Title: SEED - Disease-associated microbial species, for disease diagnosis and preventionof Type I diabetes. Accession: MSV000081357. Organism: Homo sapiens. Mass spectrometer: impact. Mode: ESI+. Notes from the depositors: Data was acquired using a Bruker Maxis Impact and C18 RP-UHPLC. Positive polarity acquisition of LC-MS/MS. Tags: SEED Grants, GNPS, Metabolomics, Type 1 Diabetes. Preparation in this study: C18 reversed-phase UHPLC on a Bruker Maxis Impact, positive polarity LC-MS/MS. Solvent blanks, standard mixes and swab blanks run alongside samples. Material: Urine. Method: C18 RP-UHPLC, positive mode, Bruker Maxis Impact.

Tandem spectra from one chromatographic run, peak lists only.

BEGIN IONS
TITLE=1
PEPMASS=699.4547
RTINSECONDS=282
229.081 27
247.091 46
269.114 28
287.123 36
351.196 48
353.241 108
354.243 20
367.192 46
367.220 54
369.206 999
370.209 212
371.212 45
373.207 26
385.200 42
387.216 984
388.219 217
389.219 39
697.434 23
699.454 140
END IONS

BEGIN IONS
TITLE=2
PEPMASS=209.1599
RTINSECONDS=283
79.057 62
84.961 76
91.057 90
95.052 81
105.036 999
105.072 55
106.040 53
107.092 55
123.084 54
129.072 49
138.966 101
149.064 615
150.975 50
151.117 67
156.978 113
166.967 50
169.082 69
174.989 490
175.985 53
184.974 89
193.080 65
END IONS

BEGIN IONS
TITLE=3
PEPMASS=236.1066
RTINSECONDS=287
83.088 68
97.103 82
105.037 646
105.073 85
128.989 62
131.005 125
149.020 196
153.025 244
157.023 100
159.036 66
163.081 136
167.027 86
171.039 661
175.035 143
181.058 70
183.037 137
189.050 788
191.046 98
193.047 75
197.019 124
199.071 90
201.050 319
207.060 222
209.055 347
213.049 67
215.029 143
215.064 171
217.080 63
219.065 69
219.097 70
225.049 66
227.067 999
228.068 129
229.080 73
231.059 78
233.077 99
END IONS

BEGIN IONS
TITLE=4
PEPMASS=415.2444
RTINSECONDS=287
83.088 164
91.057 126
97.103 538
105.072 99
107.088 300
121.104 120
125.100 999
126.102 84
132.016 137
135.085 187
143.112 99
149.064 91
153.093 95
171.108 223
189.117 559
215.032 67
227.135 312
230.128 162
233.085 110
243.101 72
245.077 173
245.118 75
261.117 125
263.088 112
273.111 95
291.125 135
300.136 94
367.190 89
369.206 88
387.214 76
412.252 101
412.332 559
413.232 114
413.265 86
413.337 306
415.244 395
END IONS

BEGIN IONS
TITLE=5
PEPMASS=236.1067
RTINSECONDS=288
79.058 104
83.088 90
91.057 57
95.052 77
97.105 102
105.037 528
107.050 58
107.090 55
131.005 71
149.017 92
153.027 219
157.019 74
163.079 91
165.026 82
167.031 85
171.038 338
175.035 94
181.060 57
183.040 160
183.076 87
189.049 589
190.054 105
191.043 95
193.041 71
197.053 55
199.070 62
201.050 208
207.060 160
209.055 292
210.061 55
215.030 78
215.065 102
217.079 77
219.060 72
227.066 999
228.071 59
END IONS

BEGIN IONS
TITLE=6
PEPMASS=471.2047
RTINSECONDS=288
107.052 96
125.101 82
170.074 44
179.077 49
180.106 63
188.081 76
227.066 346
227.136 52
233.086 95
245.078 999
245.144 73
246.080 79
255.099 83
259.098 113
261.118 475
262.123 88
263.087 953
264.090 71
273.109 307
274.111 47
281.099 40
283.094 160
291.120 520
292.124 66
299.277 105
301.105 699
302.109 121
319.117 280
355.137 46
357.145 86
453.191 40
468.276 55
468.320 46
469.289 100
469.369 52
471.205 815
END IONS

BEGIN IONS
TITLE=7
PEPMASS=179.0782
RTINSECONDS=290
77.042 48
79.057 67
91.057 53
95.052 51
95.088 39
105.002 48
105.041 136
105.073 50
107.052 999
108.054 67
121.095 44
123.015 68
133.071 32
141.025 50
144.036 32
147.017 38
157.025 35
163.011 81
170.073 59
174.990 47
END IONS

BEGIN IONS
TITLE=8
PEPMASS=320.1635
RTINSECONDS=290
107.052 999
108.055 59
133.069 73
144.036 21
147.083 70
153.040 23
161.067 57
170.073 612
171.076 23
179.079 252
183.040 22
188.084 320
189.133 30
197.016 48
197.089 68
201.053 23
207.042 21
215.027 32
215.081 34
225.051 24
231.076 111
233.093 153
235.072 25
249.087 231
250.090 33
251.103 291
252.107 41
253.083 78
263.102 21
267.098 519
268.102 60
269.115 56
271.092 23
285.108 29
287.128 33
318.248 42
END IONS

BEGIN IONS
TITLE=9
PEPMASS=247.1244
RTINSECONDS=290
81.073 85
95.052 50
95.090 37
107.052 999
108.055 60
109.026 64
133.000 58
133.071 59
137.099 36
144.038 38
151.011 52
163.011 110
169.021 62
170.073 381
171.041 80
171.079 33
179.079 151
181.022 117
187.032 71
188.084 240
189.118 35
197.016 59
197.087 64
199.032 56
201.049 38
205.046 49
209.055 36
215.079 69
217.048 37
223.066 46
227.065 56
229.072 68
231.078 147
233.090 304
234.093 35
245.081 53
END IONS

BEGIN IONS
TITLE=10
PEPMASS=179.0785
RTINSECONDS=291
77.041 64
91.058 65
95.051 42
105.006 28
105.047 110
105.072 51
107.052 999
108.052 54
109.025 79
118.031 41
123.016 89
133.002 37
141.026 54
149.016 31
151.014 46
163.012 72
169.024 34
170.072 62
173.036 23
174.988 30
END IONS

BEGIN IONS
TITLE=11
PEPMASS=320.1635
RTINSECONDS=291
107.052 999
108.055 69
133.069 61
144.039 20
147.084 54
153.044 36
161.068 36
170.073 727
179.009 20
179.079 301
188.084 385
189.086 22
189.133 21
197.089 77
199.035 25
215.028 34
215.080 28
225.052 22
231.076 126
232.081 25
233.092 164
235.072 22
249.088 291
250.093 37
251.103 308
252.106 70
253.082 44
263.105 21
267.099 573
268.102 68
269.115 67
285.109 33
287.130 26
318.253 26
END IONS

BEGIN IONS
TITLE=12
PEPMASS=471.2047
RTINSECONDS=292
107.052 258
125.099 42
170.073 115
179.079 114
180.108 37
188.084 176
189.130 44
209.055 49
227.067 270
227.136 77
228.068 30
233.087 73
241.082 31
245.078 765
245.147 63
246.082 61
259.092 46
261.117 162
262.121 32
263.088 965
264.092 103
267.098 75
281.098 57
283.094 105
283.175 27
301.105 793
302.109 112
319.116 327
320.119 47
339.137 53
355.132 128
357.148 245
358.153 47
415.177 43
469.286 49
471.203 999
END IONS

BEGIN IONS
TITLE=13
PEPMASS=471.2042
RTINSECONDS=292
107.051 139
125.099 59
170.074 86
179.079 49
180.107 38
188.083 90
209.053 64
227.066 325
227.136 73
228.072 42
233.086 72
245.077 840
245.145 102
246.080 94
259.094 73
261.118 276
262.123 33
263.088 999
264.090 88
265.089 36
267.101 31
281.100 56
283.094 117
301.105 794
302.110 100
319.116 334
320.120 37
355.131 68
357.148 108
358.155 37
415.182 32
468.249 31
469.259 68
469.297 56
469.314 61
471.203 817
END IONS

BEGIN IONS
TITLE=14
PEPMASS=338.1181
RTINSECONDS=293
91.058 128
105.037 166
105.072 141
107.052 255
109.105 138
125.100 139
134.104 110
135.083 126
141.096 117
149.064 135
154.128 127
159.077 121
159.119 113
179.007 116
183.102 124
211.099 127
215.029 188
227.068 138
227.108 123
233.076 117
241.076 156
243.065 135
255.134 117
263.087 211
267.100 351
273.141 171
285.110 308
287.120 112
293.227 167
318.253 733
319.250 117
322.250 144
336.198 204
336.264 317
336.306 197
338.117 999
END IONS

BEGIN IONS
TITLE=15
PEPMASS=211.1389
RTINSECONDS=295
79.057 81
81.034 55
81.071 85
84.962 114
91.056 65
95.051 158
97.067 50
105.036 999
105.073 169
107.053 200
107.089 75
119.087 57
123.015 52
133.107 49
135.122 75
141.026 58
149.015 70
149.064 617
197.017 67
199.034 58
END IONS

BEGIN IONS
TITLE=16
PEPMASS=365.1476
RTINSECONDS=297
81.070 62
95.051 90
105.076 55
121.068 55
125.101 65
135.085 60
145.106 56
149.102 104
150.098 56
175.083 62
177.011 55
181.052 75
191.130 55
197.018 114
203.065 58
215.030 115
217.084 85
229.081 312
235.095 162
241.085 72
243.098 81
245.086 70
247.053 55
247.093 364
255.101 74
267.097 137
278.225 63
285.110 352
321.266 60
346.246 68
346.284 183
347.291 70
349.213 86
362.278 56
363.224 620
365.147 999
END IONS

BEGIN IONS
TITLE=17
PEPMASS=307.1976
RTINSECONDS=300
79.056 86
99.046 65
105.037 77
107.053 95
107.089 79
123.047 86
133.106 75
135.085 69
138.093 77
145.107 70
149.066 82
149.103 109
151.045 65
151.117 68
163.120 66
165.097 93
166.964 93
180.104 86
181.057 68
189.052 68
199.067 88
209.208 72
211.068 77
217.082 324
221.212 66
229.087 114
235.091 298
245.075 77
246.193 66
247.093 107
273.106 71
288.212 74
288.242 85
291.249 178
305.183 197
307.198 999
END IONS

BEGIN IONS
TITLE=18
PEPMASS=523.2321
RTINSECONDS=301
117.073 102
123.046 59
125.099 47
133.104 59
135.085 43
143.089 71
145.106 70
157.105 40
159.123 48
180.106 82
183.124 83
201.132 83
202.139 55
233.087 41
247.091 51
251.168 52
261.120 189
262.120 112
263.133 46
265.152 56
267.166 215
283.138 111
333.177 48
343.161 86
367.189 51
387.220 77
403.186 287
463.207 543
464.217 119
465.220 49
503.362 41
504.351 49
505.348 55
520.318 366
521.359 999
523.231 546
END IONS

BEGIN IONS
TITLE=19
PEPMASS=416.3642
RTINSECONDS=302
100.078 123
105.036 102
119.089 104
133.108 117
142.164 118
159.123 107
161.136 119
163.117 111
209.125 101
224.208 202
228.206 131
229.083 265
236.170 108
242.221 723
243.220 123
247.093 342
261.118 129
269.113 118
272.195 572
273.114 98
273.196 102
287.127 156
295.153 406
351.194 256
369.205 487
370.208 114
387.217 797
388.225 122
396.325 354
397.326 141
398.353 235
399.355 95
414.239 95
414.273 199
414.333 999
416.363 407
END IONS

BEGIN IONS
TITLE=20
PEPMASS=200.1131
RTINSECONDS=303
80.052 27
81.033 34
91.058 24
105.045 21
106.068 179
107.075 128
108.047 202
109.055 999
110.059 31
138.968 33
140.964 39
155.074 22
156.978 32
158.975 79
167.077 21
174.989 138
176.987 163
181.069 26
183.086 39
184.085 24
185.091 129
194.994 87
197.017 21
200.114 366
END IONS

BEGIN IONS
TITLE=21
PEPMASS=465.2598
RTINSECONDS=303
93.072 45
95.090 72
107.092 68
121.103 49
125.099 70
133.068 50
133.106 89
149.101 77
180.106 43
211.093 49
213.170 42
217.150 92
229.080 42
249.118 456
250.119 74
251.134 53
253.117 43
261.113 97
261.156 46
263.087 61
273.108 50
305.144 182
306.151 61
321.178 51
342.241 46
345.146 52
351.198 48
367.198 44
369.219 50
399.165 119
445.291 47
446.342 43
462.289 68
462.340 126
463.280 635
465.260 999
END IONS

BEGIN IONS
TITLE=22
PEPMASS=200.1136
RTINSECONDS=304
81.035 29
92.059 22
105.047 22
106.069 142
106.996 47
107.076 105
108.047 166
109.055 999
110.058 25
120.956 20
156.978 25
158.973 59
165.073 23
167.079 25
174.986 148
176.987 187
185.090 102
194.997 53
196.076 20
200.113 338
END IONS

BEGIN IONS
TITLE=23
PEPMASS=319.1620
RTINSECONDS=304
81.072 43
106.040 54
127.011 34
135.123 61
137.065 57
149.017 35
150.066 57
151.070 65
166.090 73
173.113 35
191.072 41
197.017 48
197.123 235
201.053 35
202.095 39
215.027 54
217.083 71
222.122 41
239.157 36
247.093 73
261.118 70
263.085 64
317.151 65
317.179 104
319.162 999
END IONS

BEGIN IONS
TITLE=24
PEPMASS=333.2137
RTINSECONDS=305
81.074 42
93.073 69
95.053 62
95.089 52
105.037 455
105.074 39
106.042 66
107.054 58
121.032 557
123.085 59
133.104 59
135.121 55
137.065 69
147.119 42
149.027 46
149.064 999
150.069 186
151.066 43
151.117 44
153.096 45
159.119 53
161.138 39
165.059 628
166.065 72
213.097 39
215.026 82
227.072 40
229.081 52
237.091 39
257.075 40
269.117 39
290.216 61
315.242 43
331.198 134
331.245 49
333.213 521
END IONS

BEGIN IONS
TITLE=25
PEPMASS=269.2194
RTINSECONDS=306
79.058 45
81.071 101
91.055 38
93.073 71
95.088 144
97.068 55
97.104 36
105.073 64
107.089 105
109.106 100
121.070 36
121.104 85
131.087 59
133.067 36
133.105 93
135.121 141
137.103 45
145.105 49
147.122 56
149.064 62
149.136 116
181.074 41
183.122 37
187.075 41
189.050 37
201.085 41
215.029 85
217.087 49
219.096 73
233.200 39
237.109 236
249.155 304
249.242 37
250.157 36
251.210 37
267.165 999
END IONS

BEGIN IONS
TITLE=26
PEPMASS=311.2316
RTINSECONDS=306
93.073 110
95.051 108
95.088 183
105.036 340
107.049 90
107.088 105
109.104 142
119.089 154
123.048 79
125.100 79
127.116 135
133.105 150
135.081 99
141.132 155
143.090 76
149.064 773
149.101 115
155.112 125
157.068 78
157.102 76
163.116 136
165.134 141
173.052 85
201.086 147
215.028 79
217.081 108
219.098 275
227.068 83
235.097 99
237.108 999
238.113 90
291.208 105
291.249 82
309.183 137
309.215 504
309.263 842
END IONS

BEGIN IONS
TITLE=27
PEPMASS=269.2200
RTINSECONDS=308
83.052 35
83.087 65
91.057 38
93.073 73
95.090 61
105.071 36
107.053 45
107.090 88
109.106 46
119.090 43
121.104 114
133.108 41
135.119 47
137.064 39
147.122 68
149.062 51
181.065 37
187.071 48
197.018 82
201.089 78
203.063 47
215.029 72
217.083 37
219.098 135
223.120 46
227.063 36
229.083 38
235.092 61
237.109 318
238.113 39
241.086 45
247.075 35
248.134 39
249.154 247
267.099 39
267.166 999
END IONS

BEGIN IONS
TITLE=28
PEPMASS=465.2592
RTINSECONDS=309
105.036 30
107.089 39
119.089 35
133.107 35
149.064 94
180.108 59
183.108 36
209.135 32
219.104 38
225.120 35
233.085 34
245.084 97
247.096 36
247.134 32
249.116 73
251.098 31
261.119 30
263.090 38
267.166 42
301.105 33
305.145 38
308.225 30
321.176 31
323.192 30
349.170 32
351.199 38
367.209 41
399.163 34
403.181 48
417.176 38
446.280 38
462.264 87
462.334 105
463.209 57
463.281 452
465.263 999
END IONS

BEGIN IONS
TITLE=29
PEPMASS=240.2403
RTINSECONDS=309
95.052 58
95.087 94
105.037 999
106.041 96
119.090 40
131.006 45
139.019 54
155.042 51
163.080 228
171.043 43
175.032 65
179.003 40
183.182 51
201.000 58
201.086 47
206.122 41
207.065 39
215.074 38
217.085 42
219.099 39
237.107 133
240.240 390
END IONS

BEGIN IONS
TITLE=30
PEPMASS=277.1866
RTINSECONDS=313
79.057 60
81.072 72
91.057 100
93.072 98
95.090 92
105.039 47
105.073 82
107.090 111
121.106 128
123.084 51
133.107 72
135.121 108
137.102 56
149.019 54
149.137 50
173.017 48
187.032 55
189.048 62
193.069 47
197.018 67
197.055 53
200.078 54
215.029 71
216.947 72
225.051 67
234.960 423
236.955 60
243.063 125
245.079 79
247.096 60
252.971 184
261.110 49
263.089 63
275.170 49
275.291 107
277.187 999
END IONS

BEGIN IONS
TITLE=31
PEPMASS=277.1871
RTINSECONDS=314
79.057 30
84.959 29
91.056 57
93.072 67
95.087 39
98.977 41
105.049 28
105.073 60
107.089 41
109.104 43
117.074 37
123.083 29
131.089 40
145.106 58
147.123 34
149.025 27
153.024 32
158.934 33
159.122 40
161.104 27
165.073 28
170.970 28
198.937 47
227.067 36
234.960 333
235.956 41
243.064 30
245.075 33
247.092 35
252.962 72
257.274 27
269.117 40
274.285 36
275.174 56
275.287 153
277.187 999
END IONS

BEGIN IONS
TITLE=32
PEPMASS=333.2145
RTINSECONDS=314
79.057 85
81.072 55
91.056 64
95.053 52
95.089 67
97.103 46
105.037 335
106.039 35
107.090 86
109.105 91
121.032 236
121.103 54
125.100 124
131.090 55
133.107 58
135.121 36
137.060 35
139.079 38
139.114 55
141.097 46
145.106 41
147.120 56
149.064 999
150.069 137
159.122 52
165.060 446
195.107 60
197.019 55
215.030 40
232.938 46
245.081 39
317.219 140
317.270 42
331.159 105
331.204 93
333.214 328
END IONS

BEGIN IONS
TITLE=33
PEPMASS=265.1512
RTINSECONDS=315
79.058 179
93.072 221
105.036 187
105.073 203
109.105 247
115.058 152
121.008 191
123.086 185
130.016 170
135.086 203
136.081 209
144.994 209
149.019 209
163.039 162
195.042 180
197.020 293
199.032 156
199.072 195
203.066 317
207.062 179
215.031 363
217.083 255
219.077 201
221.080 170
231.028 162
249.154 999
263.136 193
263.177 162
265.148 893
END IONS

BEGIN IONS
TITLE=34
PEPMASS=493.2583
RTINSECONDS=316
131.084 14
133.107 18
135.120 13
143.109 14
145.106 22
153.095 14
157.109 19
159.124 16
165.096 15
171.111 27
180.106 26
187.119 14
187.154 13
227.138 15
233.086 30
245.081 18
245.151 19
249.119 39
261.107 15
263.092 27
301.103 21
305.149 14
307.154 13
335.199 13
337.116 17
351.192 18
375.251 14
385.150 16
413.263 15
425.229 15
473.292 13
474.339 14
490.305 41
490.336 67
491.314 196
493.257 999
END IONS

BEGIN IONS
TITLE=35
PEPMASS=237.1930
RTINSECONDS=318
81.073 92
91.057 83
95.052 80
95.090 53
105.037 999
105.074 65
107.086 70
109.068 64
119.091 61
123.045 75
123.081 60
127.114 144
131.006 87
131.092 107
133.105 233
145.025 79
149.015 53
151.116 125
153.028 86
155.042 53
163.082 268
173.054 54
189.050 116
199.071 75
215.033 72
215.067 57
227.063 63
234.961 100
235.229 66
END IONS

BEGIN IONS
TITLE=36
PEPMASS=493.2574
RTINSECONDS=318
93.074 13
120.070 24
123.121 12
125.101 19
137.066 11
147.122 13
149.062 11
161.136 14
167.076 15
180.107 27
191.115 17
193.088 11
213.174 13
227.136 24
233.087 23
245.147 12
249.119 37
251.134 12
263.091 11
267.162 12
277.187 12
287.152 13
291.126 11
305.144 31
321.269 22
335.204 13
339.279 21
345.208 12
403.155 19
458.342 35
473.280 15
490.261 15
490.322 39
490.358 48
491.313 167
493.258 999
END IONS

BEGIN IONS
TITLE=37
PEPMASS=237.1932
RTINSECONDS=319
77.043 56
81.073 166
91.057 112
93.073 66
95.051 72
105.036 999
105.073 129
109.071 72
116.988 57
119.089 61
122.037 57
123.121 97
127.116 100
133.106 111
151.111 76
163.036 111
163.082 245
167.030 57
171.038 57
189.052 117
197.020 54
215.032 55
227.063 69
234.968 69
235.162 74
END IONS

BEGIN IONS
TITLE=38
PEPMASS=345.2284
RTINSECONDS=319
105.037 459
119.089 61
121.105 45
123.059 65
145.055 43
146.065 428
147.061 227
158.067 61
161.075 90
162.060 63
163.081 483
170.065 47
172.046 85
173.045 40
180.108 173
183.073 47
184.081 160
185.081 76
187.094 154
201.074 63
201.110 48
205.067 56
206.074 172
207.081 55
216.074 99
217.081 47
219.084 253
233.074 54
284.210 392
285.208 999
286.210 211
299.221 91
301.237 49
328.207 50
343.203 49
345.225 541
END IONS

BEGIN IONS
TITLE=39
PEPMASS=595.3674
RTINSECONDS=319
124.080 31
180.108 999
181.111 112
303.181 323
304.185 59
305.196 56
345.192 28
470.282 61
593.352 34
595.364 32
END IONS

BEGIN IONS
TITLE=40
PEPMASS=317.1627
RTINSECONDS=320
93.074 21
105.037 391
106.042 25
107.090 20
120.084 25
121.095 21
149.065 999
150.069 100
151.072 24
162.100 23
180.109 314
181.110 43
206.055 42
222.050 43
224.065 63
240.064 76
242.080 108
258.075 65
END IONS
